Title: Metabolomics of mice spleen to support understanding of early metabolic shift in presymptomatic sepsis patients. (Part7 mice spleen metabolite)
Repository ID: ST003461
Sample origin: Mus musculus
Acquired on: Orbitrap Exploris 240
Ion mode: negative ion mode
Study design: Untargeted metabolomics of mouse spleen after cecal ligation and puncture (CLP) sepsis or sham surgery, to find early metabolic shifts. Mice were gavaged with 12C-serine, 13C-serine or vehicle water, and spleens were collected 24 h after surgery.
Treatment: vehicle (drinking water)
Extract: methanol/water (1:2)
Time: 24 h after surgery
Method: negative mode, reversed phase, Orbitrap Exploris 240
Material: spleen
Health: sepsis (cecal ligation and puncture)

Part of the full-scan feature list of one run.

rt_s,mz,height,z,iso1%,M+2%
405,350.172,8.4e4,-,-,-
405,158.082,8.1e4,-,-,-
405,334.177,8.0e4,-,-,-
405,227.104,7.9e4,-,-,-
405,401.241,7.2e4,-,-,-
405,545.253,7.0e4,-,-,-
406,243.135,4.2e5,1,11,-
406,320.162,3.0e5,-,-,-
406,357.128,1.5e5,-,-,-
406,414.180,1.1e5,-,-,-
406,521.299,1.0e5,-,-,-
406,300.136,9.3e4,-,-,-
406,275.105,9.1e4,-,-,-
406,374.222,6.6e4,-,-,-
406,391.149,2.6e5,-,-,-
406,399.261,2.6e5,1,23,-
406,402.021,2.5e5,-,-,-
406,414.046,2.4e5,-,-,-
406,660.280,2.2e5,1,45,-
406,377.081,1.9e5,-,-,-
406,345.143,1.9e5,-,-,-
406,372.214,1.7e5,-,-,-
406,556.323,1.5e5,-,-,-
406,404.018,1.4e5,-,-,-
406,420.083,1.1e5,-,-,-
406,207.012,8.1e4,-,-,-
406,697.390,7.1e4,-,-,-
406,677.425,6.6e4,-,-,-
407,160.842,2.6e5,-,-,-
407,128.878,1.6e5,-,-,-
407,307.130,1.5e5,-,-,-
407,185.845,9.6e4,-,-,-
407,305.118,9.0e4,-,-,-
407,164.836,8.6e4,-,-,-
407,699.356,8.6e4,-,-,-
407,112.988,7.9e4,-,-,-
407,159.066,7.0e4,-,-,-
408,178.978,3.9e5,-,-,-
408,162.839,2.6e5,-,-,-
408,170.871,2.1e5,-,-,-
408,132.868,1.4e5,-,-,-
408,229.874,1.4e5,-,-,-
408,344.219,1.2e5,-,-,-
408,383.230,9.5e4,-,-,-
408,207.837,8.8e4,-,-,-
408,187.861,8.2e4,-,-,-
408,219.846,8.1e4,-,-,-
408,331.141,7.9e4,-,-,-
408,256.955,6.8e4,-,-,-
408,513.255,5.0e5,1,26,-
408,125.873,3.6e5,-,-,-
408,126.881,2.4e5,-,-,-
408,435.238,2.3e5,1,22,29
408,462.257,1.6e5,1,18,-
408,183.848,1.5e5,-,-,-
408,172.868,1.5e5,-,-,-
408,445.267,9.6e4,-,-,-
408,205.840,8.5e4,-,-,-
409,293.114,3.0e5,-,-,-
409,461.089,2.9e5,-,-,-
409,364.201,2.4e5,1,17,32
409,451.061,1.7e5,-,-,-
409,391.220,1.7e5,1,36,-
409,384.154,1.3e5,-,-,-
409,430.160,1.1e5,-,-,-
409,416.092,1.0e5,-,-,-
409,348.157,9.3e4,-,-,-
410,606.388,4.6e5,1,31,-
410,330.204,3.4e5,1,18,-
410,592.372,3.4e5,-,-,-
410,428.202,2.1e5,-,-,-
410,594.330,1.7e5,-,-,-
410,435.056,1.6e5,-,-,-
410,563.194,1.3e5,-,-,-
410,903.496,1.2e5,2,107,-
410,410.054,1.2e5,-,-,-
410,563.124,6.9e4,-,-,-
411,345.143,6.4e5,1,18,-
411,377.081,6.0e5,1,21,42
411,886.394,5.0e5,-,-,-
411,402.021,4.9e5,1,40,60
411,406.084,3.9e5,-,-,-
411,313.133,2.9e5,-,-,-
411,418.084,2.8e5,1,23,90
411,367.052,2.5e5,1,13,31
411,445.068,2.5e5,-,-,-
411,376.073,2.1e5,-,-,-
411,413.131,2.1e5,1,27,-
411,608.231,1.8e5,-,-,-
411,523.011,1.6e5,-,-,-
411,609.237,1.3e5,-,-,-
411,513.056,1.3e5,-,-,-
411,407.114,1.1e5,-,-,-
411,393.125,1.1e5,-,-,-
411,321.163,1.1e5,-,-,-
411,396.055,1.1e5,-,-,-
411,360.078,1.1e5,-,-,-
411,490.066,1.0e5,1,25,-
411,340.151,1.0e5,-,-,-
411,590.999,9.4e4,-,-,-
411,381.076,9.2e4,-,-,-
411,362.133,8.9e4,-,-,-
411,303.152,7.1e4,-,-,-
411,315.130,7.0e4,-,-,-
412,100.934,5.2e5,-,-,-
412,300.193,5.1e5,1,16,-
412,641.258,4.4e5,1,27,-
412,614.239,4.3e5,1,35,35
412,357.214,2.4e5,1,17,-
412,856.426,2.1e5,1,48,-
412,578.263,2.1e5,-,-,-
412,570.221,1.6e5,-,-,-
412,578.357,1.4e5,-,-,-
412,414.186,1.1e5,-,-,-
412,230.140,9.5e4,-,-,-
412,236.979,8.1e4,-,-,-
412,692.255,4.8e5,1,36,-
412,937.459,3.9e5,1,60,-
412,340.224,3.0e5,1,18,-
412,637.246,2.4e5,1,38,-
412,723.186,1.3e5,-,-,-
412,713.156,7.7e4,-,-,-
412,454.218,6.9e4,-,-,-
413,172.098,1.2e5,-,-,-
414,350.151,2.4e5,-,-,-
414,371.230,1.4e5,-,-,-
414,502.268,1.0e5,-,-,-
414,357.128,2.4e5,-,-,-
414,330.204,2.4e5,-,-,-
414,289.141,2.2e5,-,-,-
414,362.209,1.4e5,-,-,-
414,243.135,1.1e5,-,-,-
414,207.837,8.8e4,-,-,-
414,205.840,7.9e4,-,-,-
414,444.196,7.7e4,-,-,-
415,562.268,4.3e5,1,36,-
415,192.993,1.8e5,-,-,-
415,253.919,1.2e5,-,-,-
415,617.331,1.1e5,-,-,-
415,488.066,9.4e4,-,-,-
415,436.005,7.5e4,-,-,-
416,456.063,3.5e5,1,28,-
416,446.034,2.0e5,-,-,-
416,372.214,1.7e5,1,19,-
416,379.127,8.0e4,-,-,-
416,430.160,2.2e5,-,-,-
416,461.089,1.8e5,-,-,-
416,723.337,1.3e5,1,36,-
416,344.219,1.3e5,-,-,-
416,451.060,1.1e5,-,-,-
416,358.198,1.1e5,-,-,-
416,416.092,1.1e5,-,-,-
416,384.154,9.8e4,-,-,-
416,791.324,8.1e4,-,-,-
416,348.193,7.4e4,-,-,-
417,748.848,4.9e5,2,92,-
417,274.166,8.7e4,-,-,-
417,713.308,7.4e4,-,-,-
418,202.108,3.7e5,-,-,-
418,384.175,1.9e5,-,-,-
418,537.268,1.5e5,-,-,-
418,378.203,1.3e5,-,-,-
418,427.256,1.0e5,-,-,-
418,333.178,9.2e4,-,-,-
418,454.268,6.7e4,-,-,-
418,476.273,4.7e5,1,23,-
418,459.283,4.2e5,-,-,-
418,413.277,3.2e5,-,-,-
418,472.260,1.6e5,-,-,-
418,359.089,1.1e5,-,-,-
418,211.109,8.7e4,-,-,-
418,362.208,8.1e4,-,-,-
418,389.162,8.1e4,-,-,-
419,272.162,4.1e5,-,-,-
419,386.155,3.6e5,-,-,-
419,255.135,1.3e5,-,-,-
419,236.093,1.2e5,-,-,-
419,390.019,8.7e4,-,-,-
419,545.356,7.9e4,-,-,-
419,112.988,6.6e4,-,-,-
420,588.344,6.4e5,1,26,-
420,615.409,3.3e5,-,-,-
420,756.525,2.7e5,1,46,-
420,498.330,6.9e4,-,-,-
420,410.227,6.0e5,1,19,-
420,202.079,5.9e5,1,17,-
420,76.166,5.1e5,-,-,-
420,171.066,4.0e5,-,-,-
420,442.165,3.6e5,1,32,-
420,401.223,3.6e5,1,19,-
420,441.157,2.8e5,-,-,-
420,478.215,2.6e5,-,-,-
420,431.128,2.2e5,-,-,-
420,432.136,2.0e5,-,-,-
420,468.113,1.9e5,-,-,-
420,76.278,1.8e5,-,-,-
420,396.159,1.8e5,-,-,-
420,488.170,1.7e5,-,-,-
420,478.142,1.7e5,-,-,-
420,471.168,1.6e5,-,-,-
